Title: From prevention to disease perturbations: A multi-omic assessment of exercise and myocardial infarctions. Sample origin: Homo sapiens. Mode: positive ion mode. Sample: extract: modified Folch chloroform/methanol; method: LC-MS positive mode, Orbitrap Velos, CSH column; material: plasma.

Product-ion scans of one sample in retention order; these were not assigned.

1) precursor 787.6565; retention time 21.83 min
184.0475; 100 / 185.0340; 29 / 769.6082; 26 / 186.0705; 9 /
602.4701; 1

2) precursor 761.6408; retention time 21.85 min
184.0889; 100 / 184.9942; 17 / 742.6321; 16 / 743.6257; 5 /
186.0101; 2

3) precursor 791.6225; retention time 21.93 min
184.0732; 100 / 185.0767; 33 / 186.0775; 23 / 124.9996; 4 /
187.0811; 3

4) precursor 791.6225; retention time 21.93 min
184.0628; 100 / 185.0303; 35 / 186.0614; 22 / 762.0553; 5 /
187.1417; 2 / 526.3856; 1 / 525.4008; 1 / 732.6805; 1

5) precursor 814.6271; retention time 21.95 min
184.0864; 100 / 185.0303; 19 / 795.7356; 14 / 754.6010; 12 /
186.0640; 7 / 796.7591; 5 / 753.6252; 2 / 755.6093; 2 /
630.6063; 1 / 804.9669; 1

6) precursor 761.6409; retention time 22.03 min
184.0635; 100 / 185.0112; 16 / 742.6731; 15 / 743.6982; 3 /
186.0070; 1

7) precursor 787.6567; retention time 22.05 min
184.0480; 100 / 185.0404; 26 / 769.6470; 22 / 186.0554; 11

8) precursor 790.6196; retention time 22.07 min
184.0368; 100 / 184.9813; 25 / 186.0708; 8 / 666.5215; 8 /
760.5742; 5 / 772.5839; 5 / 406.3047; 4 / 747.5635; 4 /
731.5635; 3 / 385.2548; 1 / 525.4192; 1 / 769.1727; 1

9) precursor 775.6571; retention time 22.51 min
184.0316; 100 / 185.0315; 25 / 757.6973; 16 / 756.6566; 8 /
186.0090; 8

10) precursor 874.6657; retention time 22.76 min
814.5947; 100 / 815.5275; 46 / 184.0360; 24 / 813.7967; 10 /
526.3096; 6 / 690.5913; 3 / 588.3981; 2 / 691.6180; 2 /
823.6385; 1 / 793.7093; 1

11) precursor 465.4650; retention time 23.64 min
411.4264; 100 / 391.4323; 15 / 373.3817; 5 / 393.3736; 5 /
375.4291; 3 / 412.0868; 3 / 447.4292; 2 / 293.3185; 2 /
223.1874; 1 / 237.1935; 1 / 163.1950; 1 / 195.1599; 1 /
177.2087; 1 / 167.2151; 1 / 111.0941; 1 / 139.0865; 1 /
209.2689; 1 / 279.2713; 1 / 181.1685; 1 / 153.0957; 1 /
251.2861; 1 / 321.3221; 1 / 123.0407; 1

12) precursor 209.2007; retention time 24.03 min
149.0082; 100 / 190.9998; 80 / 167.0548; 41 / 182.2066; 30 /
139.1053; 24 / 153.1445; 5 / 167.9840; 2

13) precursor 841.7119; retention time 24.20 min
184.0426; 100 / 781.6820; 75 / 823.7561; 31 / 782.6634; 24 /
841.7214; 17 / 780.7180; 12 / 717.6678; 4 / 794.7158; 4 /
812.4724; 3 / 764.7135; 3 / 823.1187; 2 / 657.7570; 2 /
811.4661; 1 / 783.6190; 1 / 824.7991; 1

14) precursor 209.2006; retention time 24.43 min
149.0133; 100 / 191.0197; 88 / 167.0528; 52 / 182.2302; 35 /
139.0705; 24 / 153.1595; 5 / 167.8824; 1 / 181.0915; 1

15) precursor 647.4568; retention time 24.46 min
647.4597; 100 / 441.2930; 14 / 442.2960; 5 / 347.1780; 3 /
591.3975; 3 / 385.2303; 2 / 592.4011; 1 / 403.2410; 1 /
348.1815; 1 / 189.1644; 1 / 147.1172; 1 / 443.2997; 1

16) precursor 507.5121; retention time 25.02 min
453.4935; 100 / 433.4793; 20 / 415.4994; 5 / 454.1622; 4 /
435.4954; 3 / 417.4637; 3 / 195.2319; 1 / 223.2573; 1 /
293.3087; 1 / 237.2616; 1 / 209.2294; 1 / 181.2315; 1 /
153.1878; 1 / 177.2280; 1 / 163.1870; 1 / 279.3039; 1 /
307.3676; 1 / 149.1928; 1 / 251.3014; 1 / 213.2414; 1 /
167.2057; 1 / 335.4016; 1 / 135.1683; 1 / 321.3585; 1

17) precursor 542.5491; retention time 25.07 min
542.5534; 100 / 525.3647; 66 / 507.4298; 25 / 524.4777; 22 /
495.3279; 21 / 499.9015; 13 / 484.4697; 11 / 482.3284; 7 /
256.3052; 7 / 284.3234; 7 / 311.3583; 7 / 285.3239; 6 /
458.1654; 5 / 506.3602; 5 / 465.4488; 4 / 483.3192; 4 /
199.0684; 4 / 426.3556; 4 / 313.3534; 4 / 457.3421; 3 /
410.2920; 3 / 371.2573; 3 / 533.1517; 3 / 501.3863; 3 /
297.2271; 3 / 401.2584; 3 / 500.5792; 3 / 243.1277; 2 /
523.0063; 2 / 466.2591; 2 / 347.1657; 2 / 223.2384; 2 /
135.1263; 2 / 424.1089; 2 / 354.0826; 2 / 365.2860; 2

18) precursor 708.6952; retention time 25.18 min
650.6358; 100 / 632.6856; 68 / 690.6085; 27 / 663.3990; 21 /
691.6263; 19 / 523.5229; 11 / 581.4048; 6 / 549.6181; 6 /
673.0223; 5 / 673.7148; 5 / 411.3554; 5 / 648.5746; 5 /
536.6102; 4 / 689.6076; 4 / 582.4159; 4 / 535.7961; 3 /
580.4543; 3 / 652.6570; 3 / 547.5407; 3 / 437.3845; 3 /
435.3530; 3 / 463.4985; 2 / 603.7787; 2 / 608.8304; 2 /
409.3921; 2 / 672.1111; 2 / 636.4024; 2 / 173.2016; 2 /
227.2240; 2 / 480.4286; 2 / 654.7224; 2 / 699.8162; 1 /
450.4958; 1 / 491.4128; 1 / 678.7614; 1 / 692.5301; 1

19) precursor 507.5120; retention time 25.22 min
453.4357; 100 / 433.4142; 20 / 489.4592; 5 / 415.4691; 4 /
435.4687; 4 / 417.4243; 3 / 395.1743; 2 / 454.1003; 2 /
349.3571; 2 / 153.0820; 1 / 199.1761; 1 / 335.2601; 1 /
247.1819; 1 / 223.2326; 1 / 251.2242; 1 / 283.0394; 1 /
213.2347; 1 / 195.1953; 1 / 237.1712; 1 / 111.1054; 1 /
321.3325; 1 / 139.0780; 1 / 181.1194; 1 / 265.1966; 1 /
191.1675; 1 / 163.1841; 1

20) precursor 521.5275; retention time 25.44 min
467.5145; 100 / 447.5118; 20 / 429.5030; 5 / 468.2740; 3 /
449.5228; 3 / 237.2579; 1 / 503.5405; 1 / 307.3201; 1 /
163.1924; 1 / 265.3036; 1 / 195.2441; 1 / 279.3056; 1 /
149.1708; 1 / 293.2878; 1 / 209.2429; 1 / 335.3358; 1 /
321.3307; 1 / 153.1954; 1 / 223.2462; 1 / 177.2150; 1 /
139.1665; 1 / 349.3849; 1 / 135.1332; 1 / 191.2442; 1

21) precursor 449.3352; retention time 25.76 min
291.1415; 100 / 290.1543; 79 / 141.1066; 76 / 142.1764; 63 /
289.1484; 47 / 85.1187; 38 / 309.2487; 34 / 308.2971; 31 /
99.1208; 28 / 431.4895; 25 / 100.1363; 14 / 392.9933; 13 /
430.8766; 11 / 307.2386; 10 / 432.3056; 8 / 149.0451; 7 /
390.9982; 7 / 389.2885; 6 / 413.4510; 6 / 374.0565; 6 /
150.0681; 5 / 367.1272; 4 / 361.3241; 4 / 364.8247; 4 /
302.2224; 4 / 388.2425; 4 / 349.1971; 3 / 109.0542; 3 /
405.2539; 3 / 408.1890; 3 / 192.9728; 3 / 414.3499; 3 /
415.2565; 2 / 379.2919; 2 / 433.2175; 2 / 403.3122; 2

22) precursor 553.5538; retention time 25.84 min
553.5519; 100 / 95.0851; 56 / 313.1814; 55 / 109.1008; 35 /
156.0204; 32 / 240.2398; 32 / 409.1645; 28 / 249.2550; 27 /
316.1964; 26 / 388.7996; 26 / 305.6877; 25 / 467.6508; 24 /
177.8732; 24 / 225.2458; 24 / 248.9811; 23 / 463.1546; 21 /
471.1238; 21 / 387.2737; 21 / 463.1175; 19

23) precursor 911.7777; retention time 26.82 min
910.6605; 100 / 911.6598; 74 / 911.1951; 1 / 911.8903; 1 /
911.2617; 1 / 911.9703; 1

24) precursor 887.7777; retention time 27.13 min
870.8266; 100 / 565.5384; 41 / 869.8337; 37 / 564.4939; 24 /
566.5200; 18 / 852.8015; 10 / 591.6190; 10 / 869.1237; 9 /
592.6811; 8 / 576.6285; 7 / 599.6140; 7 / 590.6568; 7 /
588.6128; 7 / 614.6132; 6 / 612.6054; 6 / 577.6473; 6 /
593.6300; 6 / 627.6561; 6 / 600.5164; 5 / 605.8436; 5 /
587.5933; 5 / 563.5281; 5 / 539.4152; 5 / 602.4926; 5 /
578.6372; 4 / 557.6266; 4 / 631.6219; 4 / 575.6865; 4 /
598.6741; 4 / 589.6360; 4 / 538.5541; 4 / 603.5811; 4 /
851.8909; 3 / 613.5377; 3 / 630.6040; 3 / 585.9443; 3

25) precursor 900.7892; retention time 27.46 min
578.5424; 100 / 882.9220; 63 / 577.6257; 51 / 883.8001; 33 /
579.4456; 32 / 626.5603; 23 / 600.5588; 13 / 601.5304; 9 /
627.5201; 8 / 625.5816; 8 / 599.5707; 6 / 287.2711; 5 /
552.5574; 5 / 882.2581; 4 / 288.2838; 4 / 864.8098; 3 /
269.2940; 3 / 865.8061; 3 / 551.5295; 3 / 313.3109; 3 /
603.5713; 2 / 339.3269; 2 / 270.2420; 2 / 314.3647; 2 /
553.5596; 2 / 340.3502; 1 / 575.6563; 1 / 602.5100; 1

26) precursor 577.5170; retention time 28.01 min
265.2514; 100 / 239.2070; 47 / 247.2442; 24 / 313.2889; 23 /
321.2758; 16 / 503.4819; 12 / 135.1043; 10 / 151.1525; 7 /
137.1349; 7 / 149.1455; 6 / 123.1165; 6 / 221.2571; 5 /
163.1512; 4 / 121.1213; 3 / 266.2239; 3 / 521.4821; 3 /
297.2768; 3 / 177.1614; 3 / 237.2259; 3 / 191.1248; 2 /
153.1389; 2 / 303.2726; 2 / 323.3195; 1 / 205.2327; 1 /
240.2301; 1

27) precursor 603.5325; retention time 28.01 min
603.5408; 100 / 265.2715; 86 / 339.3011; 25 / 247.2685; 22 /
321.3107; 16 / 529.5269; 14 / 135.1199; 7 / 149.1351; 7 /
163.1647; 4 / 165.1828; 4 / 151.1536; 4 / 547.4606; 3 /
511.4934; 3 / 323.2924; 3 / 266.2691; 2 / 177.1697; 2 /
319.2860; 2 / 191.2180; 2 / 303.2476; 2 / 153.1573; 2 /
263.2760; 2 / 137.1164; 2 / 337.2665; 1 / 585.5986; 1 /
341.3698; 1 / 205.2024; 1 / 179.1801; 1 / 347.3671; 1 /
223.1878; 1 / 237.2496; 1 / 245.2857; 1 / 139.1440; 1 /
195.1721; 1

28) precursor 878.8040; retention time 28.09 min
578.5592; 100 / 604.5784; 76 / 579.5041; 54 / 577.6035; 48 /
605.5143; 38 / 603.6185; 28 / 580.4803; 24 / 576.6043; 21 /
861.8055; 15 / 860.7969; 13 / 581.5064; 11 / 575.5795; 8 /
606.5103; 2 / 607.5438; 1 / 842.8145; 1

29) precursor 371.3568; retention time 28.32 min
244.2592; 100 / 260.2625; 66 / 288.3053; 60 / 258.2909; 60 /
274.2793; 58 / 243.2666; 50 / 216.2157; 41 / 234.2778; 40 /
147.1905; 34 / 204.2447; 33 / 230.2402; 32 / 259.2886; 30 /
162.2085; 30 / 190.2391; 29 / 215.2327; 27 / 203.2409; 27 /
257.2823; 25 / 314.3270; 25 / 248.2866; 25 / 233.2864; 24 /
220.2489; 20 / 287.3408; 20 / 273.2973; 20 / 229.2155; 18 /
218.2444; 18 / 286.2884; 18 / 206.2279; 17 / 246.2531; 16 /
272.2708; 16 / 219.2564; 15 / 205.2463; 15 / 202.2574; 15 /
300.2701; 14 / 262.2792; 13 / 217.2554; 13 / 245.2587; 11

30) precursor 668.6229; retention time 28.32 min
370.3705; 100 / 371.3487; 64 / 369.3606; 36 / 651.6465; 12 /
650.8777; 4 / 311.3831; 3 / 524.5597; 2 / 653.0976; 2 /
243.2500; 1 / 555.5851; 1 / 522.6716; 1 / 581.0390; 1

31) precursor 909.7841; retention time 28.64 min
909.7783; 100 / 625.5709; 39 / 627.5104; 35 / 629.4960; 8 /
653.5428; 5 / 605.5519; 4 / 603.5347; 4 / 626.4801; 4 /
599.4623; 2 / 628.4983; 2 / 607.5729; 2 / 597.5603; 1 /
608.5776; 1 / 606.5360; 1 / 609.5532; 1 / 630.5316; 1 /
604.7610; 1 / 579.5597; 1 / 601.5118; 1

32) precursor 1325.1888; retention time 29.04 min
1325.1766; 100 / 1295.1063; 20 / 1307.7134; 16 / 1028.8440; 15 /
1289.1407; 15 / 1285.0554; 11 / 1306.6151; 10 / 674.6607; 7 /
673.5112; 6 / 1265.3578; 6 / 1276.1396; 5 / 1236.4554; 5 /
1271.8660; 5 / 1252.9043; 5 / 1293.7914; 5 / 1313.2983; 4 /
1055.0168; 4 / 1225.3667; 3 / 747.4963; 3 / 821.7768; 3 /
1112.9595; 3 / 991.0988; 2 / 1265.9729; 2 / 1279.2046; 2 /
1268.0615; 2 / 1308.4401; 2 / 1277.0424; 2 / 1237.5396; 2 /
1139.1670; 2 / 1102.0780; 2 / 1312.0299; 2 / 612.3250; 2 /
1116.9481; 2 / 1281.0459; 2 / 755.8515; 2 / 1282.2786; 1

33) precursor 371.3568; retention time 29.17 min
244.2495; 100 / 260.2672; 69 / 258.2602; 66 / 288.2889; 60 /
274.2960; 51 / 243.2397; 51 / 216.1792; 49 / 161.1838; 40 /
234.2410; 37 / 162.1567; 36 / 204.2196; 36 / 135.1463; 36 /
230.2070; 35 / 259.2568; 33 / 190.1694; 33 / 147.1708; 31 /
220.2293; 29 / 257.2349; 29 / 215.1939; 28 / 314.3142; 28 /
189.1876; 27 / 175.2057; 27 / 149.1555; 27 / 176.1945; 26 /
203.2148; 25 / 148.1556; 25 / 248.2844; 24 / 136.1699; 24 /
233.2480; 22 / 206.2448; 22 / 218.1950; 20 / 286.2764; 19 /
150.1508; 19 / 163.1699; 19 / 287.3200; 18 / 273.3007; 18

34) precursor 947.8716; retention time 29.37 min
947.8673; 100 / 648.7138; 42 / 660.6169; 33 / 674.6157; 25 /
592.5356; 25 / 647.6050; 24 / 930.9455; 21 / 578.6432; 16 /
591.5305; 16 / 673.6516; 14 / 929.8325; 11 / 659.6486; 11 /
646.6409; 10 / 577.5459; 9 / 887.8745; 9 / 650.7718; 8 /
645.6899; 7 / 676.7207; 7 / 576.5205; 6 / 606.6161; 6 /
620.5837; 6 / 564.6273; 5 / 771.8985; 5 / 649.6006; 5 /
889.9813; 5 / 563.5547; 5 / 575.6204; 4 / 619.6803; 4 /
579.5867; 4 / 604.7056; 4 / 831.6944; 4 / 928.8470; 3 /
605.6086; 3 / 594.6570; 3 / 911.2026; 3 / 549.6376; 3

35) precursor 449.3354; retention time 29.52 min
449.3334; 100 / 290.1476; 78 / 291.1913; 68 / 142.1056; 64 /
141.0891; 59 / 289.0561; 41 / 85.0821; 31 / 99.1203; 26 /
308.1688; 25 / 431.2807; 24 / 309.2280; 24 / 389.1143; 14 /
86.1213; 13 / 393.1496; 13 / 391.1051; 12 / 143.1191; 11 /
307.1531; 9 / 432.1720; 9 / 390.3134; 8 / 148.9713; 8 /
366.9801; 7 / 364.0593; 7 / 150.1135; 7 / 433.3557; 6 /
405.2775; 5 / 281.2361; 5 / 420.2624; 4 / 301.1115; 4 /
350.6973; 4 / 333.0801; 4 / 151.0730; 4 / 381.0763; 4 /
168.0905; 4 / 413.2310; 4 / 211.0695; 3 / 261.1667; 3

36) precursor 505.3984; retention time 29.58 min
497.0403; 100 / 487.4694; 66 / 445.3410; 31 / 486.2065; 16 /
447.2892; 13 / 469.9585; 13 / 387.1677; 13 / 329.3043; 12 /
345.2791; 12 / 253.0880; 11 / 390.0054; 10 / 463.5535; 10 /
385.2408; 10 / 389.0867; 10 / 420.1410; 9 / 437.3112; 9 /
488.5483; 9 / 361.1833; 8 / 423.0358; 8 / 448.0249; 8 /
461.9575; 7 / 477.2664; 7 / 374.8674; 7 / 351.1376; 7 /
357.0683; 7 / 149.0662; 7 / 497.8636; 7 / 460.7273; 7 /
393.4637; 7 / 377.0447; 7 / 408.7990; 6 / 431.1191; 6 /
446.4173; 6 / 439.1090; 5 / 469.1251; 5 / 241.0871; 5

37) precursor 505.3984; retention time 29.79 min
496.8894; 100 / 487.2877; 49 / 447.1734; 43 / 389.0780; 16 /
488.4377; 14 / 444.7603; 14 / 421.0472; 13 / 447.9342; 12 /
445.4073; 11 / 423.0491; 10 / 429.3565; 10 / 386.8482; 10 /
395.2946; 10 / 474.9022; 9 / 420.1723; 8 / 446.0511; 7 /
377.1001; 7 / 267.1152; 6 / 469.3471; 6 / 461.1898; 6 /
477.2501; 6 / 361.0849; 6 / 207.1768; 6 / 462.1536; 5 /
490.3501; 5 / 271.1295; 5 / 340.9493; 5 / 416.7523; 5 /
464.3362; 5 / 393.2477; 5 / 437.3216; 5 / 269.2016; 4 /
373.9191; 4 / 497.5700; 4 / 483.3892; 4 / 338.8189; 4

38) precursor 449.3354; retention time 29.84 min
449.3309; 100 / 290.1703; 85 / 142.1628; 67 / 291.1467; 58 /
141.1549; 56 / 309.2908; 31 / 289.1707; 27 / 85.1144; 26 /
431.4410; 23 / 99.1249; 19 / 308.2869; 19 / 390.9266; 16 /
413.2966; 11 / 364.3973; 9 / 389.2401; 7 / 430.3999; 7 /
432.3315; 6 / 393.1175; 6 / 381.0540; 6 / 392.0870; 6 /
337.1762; 5 / 149.0003; 5 / 404.7799; 5 / 150.1296; 4 /
301.1662; 4 / 333.0676; 3 / 269.9659; 3 / 403.3113; 3 /
307.1887; 3 / 367.2242; 3 / 329.1333; 3 / 293.0226; 3 /
440.8169; 2 / 419.2126; 2 / 295.1113; 2 / 361.3026; 2

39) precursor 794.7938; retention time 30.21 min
479.4412; 100 / 451.4303; 66 / 353.2905; 64 / 507.5195; 40 /
381.3206; 40 / 423.3955; 30 / 325.2333; 28 / 465.4877; 27 /
409.3798; 25 / 437.4315; 23 / 493.5083; 22 / 367.4356; 15 /
395.4310; 13 / 339.2795; 11 / 521.3995; 8 / 535.5812; 5 /
777.1091; 3 / 777.7823; 3 / 311.3531; 3 / 776.2576; 3 /
297.3519; 2 / 271.1740; 2 / 382.3414; 1 / 709.3926; 1

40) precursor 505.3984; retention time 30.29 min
496.9525; 100 / 505.3992; 97 / 487.4456; 84 / 447.1979; 38 /
488.3650; 19 / 444.7279; 19 / 253.0672; 18 / 421.0540; 17 /
420.0499; 15 / 446.1674; 15 / 389.1872; 14 / 445.4561; 12 /
469.8905; 11 / 361.3453; 10 / 448.1239; 10 / 329.2194; 10 /
460.1010; 10 / 423.8972; 8 / 459.2240; 7 / 423.0655; 7 /
192.9636; 7 / 387.0494; 6 / 295.8516; 6 / 211.1042; 6 /
442.2821; 6 / 259.2978; 5 / 463.1972; 5 / 462.0372; 5 /
461.1478; 5 / 468.7971; 5 / 375.0291; 5 / 464.2089; 5 /
405.0477; 4 / 475.3665; 4 / 302.9081; 4 / 498.0563; 4
